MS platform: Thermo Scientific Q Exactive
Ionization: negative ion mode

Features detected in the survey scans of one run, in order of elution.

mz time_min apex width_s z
202.091 1.24 3.1e5 3 -
243.160 1.24 3.0e5 5 -
295.609 1.24 2.7e5 2 -
213.150 1.24 2.7e5 3 -
333.091 1.24 2.3e5 3 -
288.619 1.24 2.2e5 2 -
241.144 1.24 2.1e5 4 -
270.207 1.24 2.1e5 3 -
187.097 1.24 1.7e5 7 -
221.082 1.24 1.7e5 3 -
227.129 1.24 1.6e5 4 -
257.176 1.24 1.5e5 3 -
273.134 1.24 1.5e5 3 -
215.129 1.24 1.5e5 6 -
201.113 1.24 1.4e5 5 -
187.134 1.24 1.3e5 4 -
183.066 1.24 1.3e5 12 -
291.124 1.24 1.3e5 3 -
257.139 1.24 1.3e5 4 -
256.155 1.24 1.2e5 3 -
311.223 1.24 1.2e5 2 -
192.049 1.24 1.2e5 3 -
182.009 1.24 1.2e5 4 -
287.611 1.24 1.1e5 2 -
287.150 1.24 9.5e4 5 -
315.181 1.24 9.4e4 5 -
155.108 1.24 9.1e4 5 -
168.030 1.24 7.0e4 47 -
181.087 1.24 6.8e4 6 -
189.077 1.24 6.8e4 10 -
163.040 1.24 6.6e4 10 -
169.050 1.24 5.1e4 21 -
145.050 1.25 4.3e5 19 -
171.066 1.25 2.8e5 12 -
167.071 1.25 2.2e5 6 -
215.092 1.25 1.7e5 5 -
305.172 1.25 1.5e5 3 -
199.097 1.25 1.5e5 7 -
187.061 1.25 1.4e5 6 -
229.144 1.25 1.4e5 3 -
159.939 1.25 9.9e4 23 -
227.092 1.25 9.8e4 5 -
197.082 1.25 9.6e4 5 -
143.035 1.25 9.5e4 17 -
271.119 1.25 9.3e4 3 -
186.113 1.25 9.3e4 13 -
149.024 1.25 9.0e4 26 -
213.113 1.25 8.4e4 5 -
229.108 1.25 8.0e4 5 -
203.092 1.25 7.9e4 7 -
158.989 1.25 7.8e4 32 -
170.082 1.25 7.5e4 10 -
197.049 1.25 7.1e4 5 -
136.863 1.26 3.8e5 7 -
214.145 1.26 2.1e5 6 -
173.082 1.26 1.8e5 9 -
84.028 1.26 1.2e5 10 -
220.996 1.26 1.1e5 14 -
127.076 1.26 1.0e5 12 -
99.020 1.26 8.5e4 16 -
245.103 1.26 8.5e4 5 -
141.056 1.26 7.1e4 29 -
258.171 1.26 6.1e4 6 -
111.045 1.26 5.6e4 23 -
197.020 1.26 5.5e4 24 -
153.030 1.26 5.2e4 18 -
148.906 1.27 3.3e5 2 -
140.964 1.27 2.4e5 6 -
149.945 1.27 1.9e5 7 -
200.023 1.27 9.3e4 29 -
231.087 1.27 9.2e4 6 -
126.936 1.27 8.9e4 11 -
138.860 1.27 8.2e4 5 -
151.051 1.27 8.0e4 22 -
118.970 1.27 5.9e4 15 -
154.087 1.27 5.8e4 6 -
89.051 1.27 5.4e4 18 -
127.897 1.28 4.0e5 8 -
141.070 1.28 3.2e5 6 -
157.871 1.28 1.6e5 6 -
147.066 1.28 1.2e5 10 -
313.946 1.28 1.2e5 12 -
123.009 1.28 9.2e4 20 -
312.945 1.28 7.7e4 13 -
106.024 1.28 7.7e4 14 -
134.025 1.28 6.0e4 45 -
192.958 1.28 5.2e4 16 -
147.946 1.29 4.0e5 8 -
103.957 1.29 1.3e5 8 -
159.869 1.29 1.0e5 6 -
178.880 1.29 7.8e4 6 -
113.989 1.29 6.7e4 16 -
180.923 1.29 5.8e4 5 -
161.036 1.29 5.3e4 21 -
186.077 1.29 4.9e4 3 -
176.058 1.29 4.5e4 15 -
140.963 1.30 3.2e5 8 -
157.872 1.30 2.6e5 6 -
179.918 1.30 1.3e5 5 -
173.045 1.30 1.0e5 12 -
178.973 1.30 8.1e4 7 -
104.035 1.30 6.8e4 19 -
194.906 1.30 6.6e4 9 -
286.974 1.30 5.8e4 14 -
181.917 1.30 5.8e4 4 -
88.997 1.30 5.4e4 19 -
136.991 1.30 4.8e4 25 -
99.926 1.31 3.4e5 19 -
299.006 1.31 3.3e5 21 -
148.063 1.31 1.1e5 34 -
116.935 1.31 9.9e4 7 -
106.986 1.31 9.3e4 78 -
338.998 1.31 8.6e4 22 -
159.015 1.31 7.5e4 17 -
107.994 1.31 7.5e4 77 -
152.046 1.31 7.0e4 22 -
238.969 1.31 6.9e4 19 -
140.035 1.31 5.9e4 22 -
74.988 1.31 5.7e4 19 -
133.997 1.31 5.0e4 22 -
181.014 1.31 4.9e4 11 -
220.082 1.31 4.7e4 24 -
112.923 1.31 4.5e4 13 -
140.072 1.31 4.1e4 21 -
153.067 1.31 4.1e4 12 -
143.915 1.32 3.8e5 16 -
162.960 1.32 1.3e5 12 -
90.971 1.32 1.0e5 12 -
381.009 1.32 9.8e4 21 -
172.958 1.32 9.7e4 13 -
365.031 1.32 9.6e4 17 -
316.979 1.32 9.2e4 14 -
305.023 1.32 8.5e4 22 -
272.935 1.32 8.1e4 9 -
278.000 1.32 7.4e4 12 -
206.067 1.32 6.6e4 16 -
188.073 1.32 4.5e4 19 -
235.953 1.33 9.6e4 16 -
100.926 1.33 4.7e4 14 -
241.018 1.33 4.6e4 17 -
398.982 1.33 4.5e4 20 -
176.983 1.33 4.2e4 11 -
76.012 1.34 1.1e5 24 -
232.975 1.34 8.9e4 22 -
187.905 1.34 8.3e4 11 -
224.023 1.34 5.0e4 24 -
236.992 1.34 5.0e4 23 -
169.062 1.34 4.6e4 19 -
322.967 1.35 8.5e4 14 -
270.942 1.35 6.6e4 15 -
141.071 1.36 2.4e5 17 -
140.964 1.36 1.9e5 7 -
235.974 1.36 1.0e5 22 -
106.025 1.36 7.2e4 12 -
228.932 1.36 7.1e4 13 -
120.020 1.36 5.6e4 27 -
138.988 1.36 4.6e4 30 -
224.803 1.36 4.4e4 20 -
158.911 1.36 4.1e4 9 -
139.015 1.38 7.4e4 22 -
105.955 1.38 6.8e4 7 -
75.029 1.38 5.6e4 13 -
177.967 1.39 6.1e4 34 -
102.028 1.39 4.7e4 21 -
204.000 1.40 8.1e4 29 -
146.997 1.40 5.2e4 21 -
118.030 1.41 8.5e4 42 -
122.025 1.42 2.1e5 5 -
138.031 1.43 6.4e4 20 -
168.103 1.43 4.4e4 11 -
121.039 1.44 2.6e5 88 -
118.994 1.44 1.9e5 7 -
189.008 1.44 1.1e5 17 -
225.994 1.44 1.0e5 31 -
197.049 1.44 5.2e4 18 -
75.029 1.44 5.1e4 18 -
219.977 1.45 1.2e5 23 -
107.036 1.45 7.5e4 25 -
105.019 1.46 6.5e4 11 -
149.047 1.46 6.3e4 19 -
171.077 1.47 4.8e4 21 -
112.015 1.48 7.6e4 21 -
242.007 1.48 5.6e4 18 -
92.011 1.49 1.2e5 19 -
154.990 1.49 4.6e4 21 -
239.032 1.51 2.0e5 11 -
122.025 1.51 1.9e5 5 -
167.020 1.51 1.7e5 11 -
204.066 1.51 8.8e4 11 -
172.098 1.51 8.4e4 22 -
227.041 1.51 7.9e4 11 -
301.981 1.51 6.0e4 24 -
108.996 1.51 4.5e4 20 -
231.124 1.51 4.3e4 18 -
104.043 1.51 4.2e4 15 -
205.035 1.51 4.1e4 9 -
172.040 1.52 2.0e5 13 -
246.008 1.52 1.7e5 11 -
159.056 1.52 1.6e5 13 -
165.019 1.52 1.2e5 17 -
169.017 1.52 1.1e5 20 -
182.046 1.52 1.0e5 13 -
149.001 1.52 7.1e4 17 -
150.056 1.52 6.9e4 27 -
173.045 1.52 5.0e4 2 -
157.914 1.52 4.7e4 11 -
134.097 1.52 4.2e4 13 -
82.954 1.53 5.7e4 14 -
158.913 1.53 5.4e4 4 -
160.914 1.53 5.4e4 16 -
259.970 1.53 4.7e4 26 -
165.041 1.54 3.0e5 23 -
115.004 1.54 2.8e5 18 -
512.268 1.54 5.1e4 10 -
96.960 1.55 5.2e4 12 -
173.045 1.55 5.1e4 8 -
188.905 1.56 7.5e4 25 -
122.025 1.57 1.9e5 17 -
159.030 1.57 1.8e5 13 -
119.076 1.58 2.0e5 11 -
96.020 1.60 7.3e4 24 -
286.003 1.60 4.6e4 26 -
129.005 1.61 2.2e5 22 -
88.999 1.61 1.2e5 28 -
249.955 1.61 9.4e4 28 -
273.917 1.62 4.7e4 13 -
178.815 1.63 8.6e4 17 -
188.939 1.63 7.6e4 13 -
86.997 1.64 1.6e5 29 -
248.997 1.64 7.2e4 10 -
192.066 1.65 1.3e5 16 -
142.917 1.66 2.2e5 11 -
176.817 1.66 7.1e4 15 -
123.989 1.67 2.9e5 29 -
86.025 1.67 1.4e5 8 -
207.945 1.67 1.3e5 15 -
140.919 1.68 2.0e5 12 -
248.973 1.68 8.4e4 36 -
145.971 1.68 6.4e4 20 -
169.849 1.68 5.3e4 18 -
183.984 1.69 7.6e4 17 -
100.934 1.69 4.2e4 13 -
88.015 1.70 2.9e5 27 -
118.993 1.70 1.8e5 6 -
70.004 1.70 9.5e4 30 -
292.923 1.70 4.6e4 13 -
188.033 1.70 4.4e4 35 -
115.921 1.71 2.7e5 24 -
130.944 1.72 1.4e5 22 -
252.930 1.73 1.4e5 16 -
119.947 1.73 1.2e5 21 -
87.003 1.74 1.5e5 32 -
101.981 1.75 1.4e5 16 -
186.958 1.75 8.3e4 14 -
180.941 1.75 7.3e4 13 -
165.020 1.76 1.4e5 18 -
135.956 1.76 4.6e4 15 -
85.974 1.77 1.4e5 5 -
271.936 1.77 5.1e4 12 -
93.021 1.78 6.5e4 30 -
141.071 1.78 6.2e4 7 -
140.025 1.79 4.9e4 26 -
106.041 1.80 2.7e5 4 -
117.046 1.80 6.4e4 13 -
140.964 1.81 7.5e4 5 -
133.077 1.81 6.0e4 20 -
222.952 1.81 5.5e4 29 -
105.955 1.81 5.3e4 5 -
186.104 1.81 5.0e4 15 -
182.989 1.82 9.5e4 56 -
121.944 1.82 5.0e4 20 -
307.077 1.82 5.0e4 12 -
130.992 1.82 4.3e4 15 -
195.077 1.82 4.2e4 17 -
94.005 1.83 4.7e4 18 -
118.918 1.84 1.3e5 15 -
216.880 1.84 9.3e4 10 -
176.984 1.84 6.5e4 18 -
119.061 1.84 5.8e4 14 -
145.041 1.84 5.8e4 11 -
325.184 1.85 2.4e5 11 1
316.921 1.85 2.2e5 9 -
346.260 1.85 1.7e5 11 1
215.051 1.85 1.6e5 14 -
279.233 1.85 1.5e5 11 1
166.016 1.85 1.4e5 69 -
396.348 1.85 1.1e5 9 1
242.159 1.85 8.0e4 14 -
217.878 1.85 7.9e4 7 -
147.093 1.85 6.4e4 20 -
197.906 1.85 6.3e4 7 -
389.063 1.85 5.9e4 5 -
187.861 1.85 5.7e4 12 -
595.542 1.85 5.2e4 11 -
352.992 1.85 5.0e4 5 -
216.877 1.85 4.5e4 4 -
135.945 1.85 4.1e4 8 -
244.897 1.86 4.0e5 4 1
225.927 1.86 4.0e5 9 -
235.181 1.86 3.4e5 9 1
247.892 1.86 2.2e5 5 -
183.037 1.86 2.1e5 8 -
239.129 1.86 2.1e5 12 1
214.880 1.86 1.8e5 5 -
417.322 1.86 1.8e5 11 1
165.021 1.86 1.5e5 9 -
304.086 1.86 1.5e5 5 -
301.217 1.86 1.5e5 9 1
311.296 1.86 1.3e5 6 -
297.153 1.86 1.2e5 11 -
266.187 1.86 1.2e5 14 -
82.041 1.86 1.2e5 27 -
352.213 1.86 9.0e4 10 -
206.974 1.86 8.0e4 12 -
339.200 1.86 7.9e4 9 -
401.899 1.86 7.6e4 9 -
249.892 1.86 6.6e4 5 -
339.327 1.86 6.4e4 6 -
623.573 1.86 6.3e4 11 1
367.358 1.86 6.1e4 5 -
190.016 1.86 6.0e4 39 -
136.017 1.86 5.8e4 13 -
234.158 1.86 5.8e4 17 -
91.030 1.86 5.6e4 11 -
247.181 1.86 5.2e4 9 -
254.176 1.86 5.1e4 12 -
286.202 1.86 5.1e4 9 -
198.904 1.86 5.0e4 6 -
326.208 1.86 4.6e4 13 -
207.139 1.86 4.6e4 12 -
357.938 1.86 4.5e4 8 -
197.129 1.86 4.4e4 12 -
474.041 1.86 4.1e4 5 -
211.134 1.86 3.9e5 12 1
150.002 1.86 3.1e5 17 -
299.201 1.86 2.8e5 5 1
205.160 1.86 2.6e5 9 1
241.899 1.86 2.1e5 4 -
162.940 1.86 1.3e5 9 -
119.008 1.86 8.3e4 64 -
365.267 1.86 7.4e4 4 -
106.024 1.86 6.7e4 21 -
297.280 1.86 5.6e4 9 -
116.025 1.86 5.1e4 15 -
90.010 1.86 4.3e4 32 -
311.169 1.87 3.4e5 10 1
343.285 1.87 1.9e5 5 -
233.030 1.87 1.6e5 11 -
337.236 1.87 1.3e5 4 -
253.217 1.87 1.1e5 6 -
148.970 1.87 1.1e5 15 -
345.282 1.87 8.7e4 4 -
357.149 1.87 8.0e4 6 -
178.087 1.87 7.2e4 8 -
147.963 1.87 6.6e4 8 -
106.025 1.87 6.2e4 8 -
180.067 1.87 4.9e4 29 -
295.264 1.87 4.7e4 6 -
158.072 1.87 4.1e4 14 -
315.254 1.88 4.1e5 4 1
236.005 1.88 3.9e5 6 -
250.145 1.88 3.2e5 16 1
450.230 1.88 7.7e4 2 -
151.043 1.88 6.4e4 17 -
369.301 1.88 5.5e4 2 -
301.238 1.88 5.0e4 3 -
288.008 1.88 4.8e4 21 -
268.049 1.89 4.2e5 2 -
268.031 1.89 4.0e5 2 -
153.982 1.89 3.7e5 3 -
241.073 1.89 3.6e5 2 -
267.090 1.89 3.6e5 3 -
205.035 1.89 2.2e5 3 -
200.023 1.89 2.0e5 4 -
87.045 1.89 2.0e5 36 -
270.065 1.89 1.8e5 2 -
378.136 1.89 1.8e5 2 -
405.903 1.89 1.7e5 2 -
217.989 1.89 1.5e5 3 -
180.034 1.89 1.5e5 2 -
249.150 1.89 1.2e5 3 -
298.177 1.89 1.0e5 2 -
168.067 1.89 9.1e4 3 -
488.170 1.89 9.0e4 3 -
329.183 1.89 7.1e4 6 -
239.092 1.89 6.7e4 12 -
184.098 1.89 6.4e4 6 -
225.008 1.89 5.8e4 10 -
193.090 1.89 5.7e4 4 -
194.082 1.89 5.3e4 9 -
305.160 1.89 4.9e4 16 -
580.362 1.90 4.0e5 3 1
227.165 1.90 3.6e5 3 -
221.155 1.90 3.6e5 2 -
209.155 1.90 3.4e5 2 -
242.122 1.90 3.2e5 2 1
244.138 1.90 3.0e5 2 1
452.278 1.90 2.7e5 2 -
299.259 1.90 2.7e5 2 -
500.278 1.90 2.7e5 2 1
